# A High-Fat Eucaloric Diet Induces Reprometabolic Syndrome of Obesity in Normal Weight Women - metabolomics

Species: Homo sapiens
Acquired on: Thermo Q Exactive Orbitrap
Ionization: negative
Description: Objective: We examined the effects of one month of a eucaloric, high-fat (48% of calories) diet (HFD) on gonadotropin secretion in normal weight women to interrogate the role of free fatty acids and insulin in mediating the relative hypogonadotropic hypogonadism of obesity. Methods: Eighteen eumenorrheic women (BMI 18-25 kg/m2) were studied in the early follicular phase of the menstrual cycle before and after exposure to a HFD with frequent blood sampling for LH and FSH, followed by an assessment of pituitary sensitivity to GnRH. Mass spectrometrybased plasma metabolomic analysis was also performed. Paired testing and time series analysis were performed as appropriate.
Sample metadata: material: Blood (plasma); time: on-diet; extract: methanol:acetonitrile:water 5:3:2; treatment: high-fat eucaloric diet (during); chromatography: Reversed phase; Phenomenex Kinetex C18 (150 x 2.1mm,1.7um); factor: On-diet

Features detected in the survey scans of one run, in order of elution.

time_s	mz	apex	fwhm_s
109	447.135	2.4e5	2
109	235.101	2.0e5	5
109	227.165	1.7e5	3
109	229.181	1.4e5	2
109	221.085	1.2e5	4
109	141.066	6.2e4	8
109	193.090	5.6e4	2
109	108.995	3.4e4	3
109	303.218	2.7e4	1
109	157.068	3.5e5	4
109	412.967	1.9e5	2
109	87.044	1.9e5	24
109	241.181	1.3e5	3
109	138.909	1.3e5	6
109	161.063	1.3e5	4
109	114.935	1.2e5	11
109	197.191	1.2e5	2
109	303.200	8.4e4	2
109	225.186	4.3e4	2
109	156.066	4.2e4	8
109	117.018	3.7e4	1
109	389.237	3.4e4	2
109	237.116	2.2e5	4
109	93.000	1.4e5	15
109	206.897	7.6e4	7
109	217.062	7.4e4	2
109	624.315	6.3e4	1
109	481.281	5.8e4	2
109	281.035	4.0e4	1
110	145.051	3.5e5	8
110	177.094	2.6e5	3
110	158.938	1.4e5	3
110	243.197	1.2e5	3
110	241.057	1.1e5	3
110	187.062	9.5e4	2
110	211.206	8.5e4	3
110	190.050	7.9e4	2
110	202.073	6.4e4	8
110	287.063	5.8e4	2
110	328.162	4.9e4	2
110	136.039	4.7e4	3
110	135.970	2.9e5	13
110	128.034	2.4e5	23
110	101.059	2.3e5	28
110	366.901	1.8e5	2
110	368.898	1.7e5	2
110	118.917	1.4e5	7
110	216.853	1.3e5	8
110	156.000	9.5e4	24
110	337.055	6.3e4	3
110	192.911	6.0e4	6
110	313.239	5.8e4	2
110	108.044	5.4e4	8
110	180.033	4.4e4	2
110	108.005	4.0e4	3
110	125.060	3.9e4	4
110	101.023	1.8e5	21
110	301.049	1.6e5	4
110	195.905	1.6e5	6
110	184.915	1.5e5	8
110	380.051	1.5e5	4
110	434.991	1.3e5	4
110	209.085	1.1e5	4
110	116.932	9.1e4	24
110	263.056	8.8e4	3
110	255.196	8.6e4	5
110	172.040	8.3e4	3
110	262.059	7.8e4	5
110	343.995	6.0e4	14
110	141.985	5.8e4	11
110	256.847	5.6e4	4
110	131.070	5.5e4	10
110	98.043	5.1e4	8
110	291.127	4.9e4	3
110	142.982	4.4e4	9
110	117.931	3.8e4	4
111	89.023	3.2e5	23
111	223.100	3.2e5	4
111	353.032	2.8e5	4
111	129.054	2.8e5	25
111	71.012	2.1e5	22
111	131.035	1.8e5	7
111	436.989	1.5e5	4
111	368.032	1.3e5	5
111	355.029	1.2e5	3
111	277.034	1.0e5	4
111	347.047	9.6e4	5
111	85.028	9.6e4	22
111	107.037	8.4e4	7
111	105.018	8.1e4	20
111	297.037	7.9e4	5
111	378.996	7.7e4	5
111	79.029	7.0e4	4
111	157.061	6.3e4	11
111	172.062	6.1e4	6
111	391.027	5.6e4	3
111	156.004	5.5e4	8
111	125.054	4.7e4	7
111	91.002	2.7e5	22
111	134.957	1.4e5	3
111	163.079	1.3e5	5
111	162.019	1.0e5	5
111	416.981	9.4e4	3
111	116.079	4.5e4	10
111	118.931	1.7e5	4
111	269.212	1.1e5	10
112	321.027	3.1e5	5
112	297.135	3.0e5	2
112	343.140	2.9e5	2
112	115.039	2.8e5	22
112	357.156	1.8e5	2
112	435.019	9.5e4	5
112	174.055	9.2e4	5
112	243.078	8.7e4	4
112	198.931	7.6e4	5
112	122.974	7.4e4	14
112	225.222	7.0e4	4
112	74.989	6.3e4	13
112	397.022	6.3e4	4
112	567.350	4.9e4	2
112	281.088	3.3e5	4
112	276.054	3.2e5	4
112	152.967	2.7e5	4
112	375.053	2.5e5	5
112	72.008	2.0e5	29
112	346.050	1.6e5	6
112	329.047	1.4e5	6
112	381.103	1.3e5	5
112	423.027	1.3e5	3
112	113.059	1.2e5	8
112	389.068	1.2e5	5
112	315.182	1.1e5	5
112	369.029	9.2e4	4
112	369.045	8.7e4	2
112	361.063	8.6e4	6
112	263.132	7.4e4	4
112	563.075	7.1e4	3
112	383.060	7.0e4	5
112	445.009	6.4e4	3
112	196.946	5.8e4	3
112	92.973	4.2e4	9
112	425.131	2.6e5	3
112	323.039	1.7e5	6
112	329.234	1.0e5	5
112	223.046	9.9e4	3
112	571.096	7.8e4	2
112	113.023	7.2e4	22
112	203.057	6.9e4	5
112	122.024	6.0e4	14
113	381.048	3.1e5	5
113	505.233	2.8e5	2
113	134.957	2.3e5	2
113	357.014	2.3e5	5
113	521.119	2.2e5	3
113	243.071	1.8e5	3
113	71.271	1.8e5	4
113	517.269	1.7e5	2
113	383.007	1.7e5	5
113	537.238	1.5e5	2
113	74.775	1.3e5	4
113	409.236	1.3e5	5
113	482.262	1.2e5	3
113	289.084	1.2e5	4
113	279.049	1.2e5	3
113	781.419	1.1e5	3
113	209.004	1.1e5	5
113	507.157	9.6e4	2
113	65.141	9.1e4	4
113	219.041	8.3e4	2
113	169.086	8.3e4	15
113	489.147	8.1e4	4
113	329.109	7.8e4	3
113	608.357	7.7e4	2
113	524.300	6.6e4	7
113	257.212	6.1e4	5
113	389.237	5.8e4	14
113	131.035	2.9e5	1
113	222.066	2.8e5	3
113	353.071	2.2e5	4
113	215.165	2.1e5	4
113	76.967	2.0e5	4
113	367.087	2.0e5	4
113	162.066	1.9e5	2
113	595.495	1.9e5	8
113	99.924	1.6e5	16
113	185.154	1.6e5	8
113	116.024	1.4e5	5
113	198.078	1.3e5	4
113	583.382	1.3e5	13
113	135.055	1.2e5	5
113	278.051	1.1e5	3
113	734.411	1.1e5	3
113	187.062	1.1e5	2
113	103.039	9.0e4	31
113	389.015	8.4e4	4
113	289.077	7.9e4	3
113	115.006	7.7e4	18
113	268.072	6.9e4	4
113	132.899	6.8e4	6
113	327.094	6.7e4	4
113	694.430	6.6e4	2
113	66.643	6.4e4	3
113	303.092	6.0e4	4
113	449.035	4.9e4	3
113	182.988	1.8e5	5
113	135.894	1.3e5	8
113	135.044	1.2e5	4
113	324.094	1.2e5	4
113	321.174	1.1e5	2
113	794.432	1.1e5	3
113	619.289	1.1e5	2
113	161.046	9.8e4	7
113	303.073	8.6e4	5
113	304.070	7.1e4	4
113	581.366	7.0e4	7
113	77.968	4.8e4	3
114	73.028	2.9e5	32
114	248.080	2.6e5	3
114	780.417	1.9e5	3
114	194.988	1.6e5	7
114	811.533	9.1e4	10
114	254.151	8.7e4	2
114	282.084	7.3e4	5
114	137.023	5.6e4	6
114	551.254	2.1e5	2
114	526.315	1.3e5	7
114	167.037	1.1e5	2
114	134.024	8.9e4	4
114	149.060	6.1e4	13
114	108.005	6.1e4	5
114	183.012	4.9e4	5
114	99.044	4.7e4	8
114	211.046	2.3e5	2
114	166.040	1.3e5	2
114	98.043	3.9e4	7
115	421.187	3.6e5	2
115	297.065	2.5e5	4
115	569.366	1.5e5	15
115	92.727	9.7e4	3
115	142.050	7.8e4	10
115	127.075	6.6e4	15
115	155.107	6.0e4	4
115	584.357	5.4e4	3
115	136.890	2.8e5	8
115	243.160	2.5e5	4
115	253.093	1.8e5	6
115	512.300	1.4e5	5
115	223.028	1.4e5	3
115	297.244	1.3e5	8
115	116.923	1.2e5	4
115	241.039	1.2e5	3
115	116.924	1.1e5	2
115	299.260	8.9e4	9
115	143.045	5.7e4	8
115	206.897	5.7e4	3
115	167.071	5.4e4	9
115	261.026	4.8e4	2
115	481.314	4.8e4	3
115	138.018	3.5e5	5
115	452.279	3.0e5	5
115	144.922	2.5e5	11
115	172.040	2.1e5	3
115	115.919	2.0e5	9
115	313.115	1.6e5	5
115	305.033	8.8e4	5
115	155.070	7.8e4	11
115	305.161	7.7e4	7
115	449.256	6.6e4	5
115	313.239	6.1e4	2
115	111.044	5.1e4	10
115	125.023	4.2e4	7
115	141.055	4.2e4	3
116	556.352	2.5e5	6
116	397.227	1.6e5	2
116	622.335	1.5e5	7
116	612.262	1.2e5	7
116	761.582	1.1e5	16
116	271.228	1.0e5	9
116	323.190	1.0e5	2
116	636.351	1.0e5	8
116	441.253	9.2e4	1
116	255.160	8.9e4	6
116	530.302	7.3e4	5
116	562.315	5.2e4	3
116	167.107	4.6e4	2
116	184.949	4.4e4	4
116	305.216	1.6e5	2
116	156.066	1.5e5	4
116	581.241	6.6e4	2
116	187.097	4.6e4	3
116	162.103	3.1e5	6
116	162.099	2.1e5	6
116	151.039	1.1e5	3
116	136.039	8.0e4	6
116	393.172	5.0e4	2
116	251.113	4.3e4	5
116	101.932	4.2e4	4
117	163.096	1.5e5	6
117	201.149	1.5e5	5
117	720.897	1.2e5	2
117	638.369	7.2e4	12
117	624.314	7.0e4	5
117	867.555	6.6e4	5
117	367.216	6.0e4	2
117	762.585	5.7e4	10
117	303.200	4.6e4	1
117	613.265	4.1e4	2
117	786.530	2.9e5	8
117	608.319	2.6e5	8
117	407.208	2.5e5	2
117	421.225	1.9e5	3
117	480.310	1.5e5	8
117	810.530	1.4e5	7
117	856.512	1.3e5	6
117	557.329	1.3e5	6
117	92.727	1.2e5	6
117	307.195	1.1e5	3
117	183.102	8.5e4	8
117	623.338	5.5e4	5
117	329.197	5.3e4	5
117	760.514	5.1e4	4
117	203.046	4.8e4	1
117	812.543	4.4e4	5
117	650.367	4.1e4	2
117	287.150	4.1e4	3
117	141.066	3.6e4	3
117	208.105	2.5e5	7
117	165.091	2.0e5	5
117	337.206	1.6e5	2
117	588.331	1.5e5	4
117	602.347	1.2e5	5
117	748.569	5.9e4	10
117	229.181	5.9e4	3
117	524.336	4.7e4	4
117	258.179	4.6e4	4
117	212.094	4.0e4	3
118	150.001	2.8e5	2
118	199.133	2.0e5	4
118	500.279	1.2e5	16
118	116.924	9.9e4	2
118	524.279	9.4e4	16
118	238.097	7.1e4	5
118	295.086	6.7e4	5
118	528.310	4.9e4	9
118	353.217	4.5e4	2
118	99.007	3.6e4	5
118	802.561	2.0e5	23
118	333.208	1.8e5	2
118	885.551	1.4e5	4
118	747.567	1.3e5	10
118	857.516	1.0e5	8
118	580.328	9.4e4	5
118	381.232	8.0e4	2
118	343.071	7.5e4	8
118	604.363	6.9e4	4
118	373.242	6.8e4	14
118	590.347	6.8e4	8
118	804.574	6.3e4	15
118	92.839	6.2e4	9
118	371.084	5.2e4	4
118	680.415	4.2e4	4
118	694.431	4.1e4	3
119	284.104	5.7e4	5
119	162.055	4.0e4	3
119	257.176	3.2e5	6
119	294.179	5.4e4	2
119	127.014	4.0e4	5
119	191.093	3.4e4	2
119	283.192	2.6e5	7
119	152.034	1.5e5	2
119	277.145	1.3e5	3
119	321.211	8.7e4	3
119	351.221	5.6e4	1
119	268.192	5.4e4	6
119	313.165	4.4e4	6
120	473.283	1.7e5	3
120	141.985	3.8e4	2
120	116.924	7.8e4	5
120	528.274	7.0e4	3
120	131.070	5.1e4	15
120	160.935	4.9e4	11
120	284.195	4.8e4	6
120	295.228	3.7e4	2
121	270.208	1.8e5	3
121	419.248	1.2e5	9
121	632.319	9.9e4	4
121	803.565	9.2e4	17
121	433.263	8.7e4	14
121	299.198	8.6e4	1
121	646.335	6.8e4	4
121	521.119	6.7e4	8
121	305.180	5.6e4	9
121	357.087	5.5e4	6
121	225.113	5.5e4	9
121	257.133	5.1e4	8
121	431.247	5.1e4	10
121	419.230	4.9e4	7
121	505.106	4.8e4	7
121	483.245	4.8e4	4
121	524.148	4.4e4	5
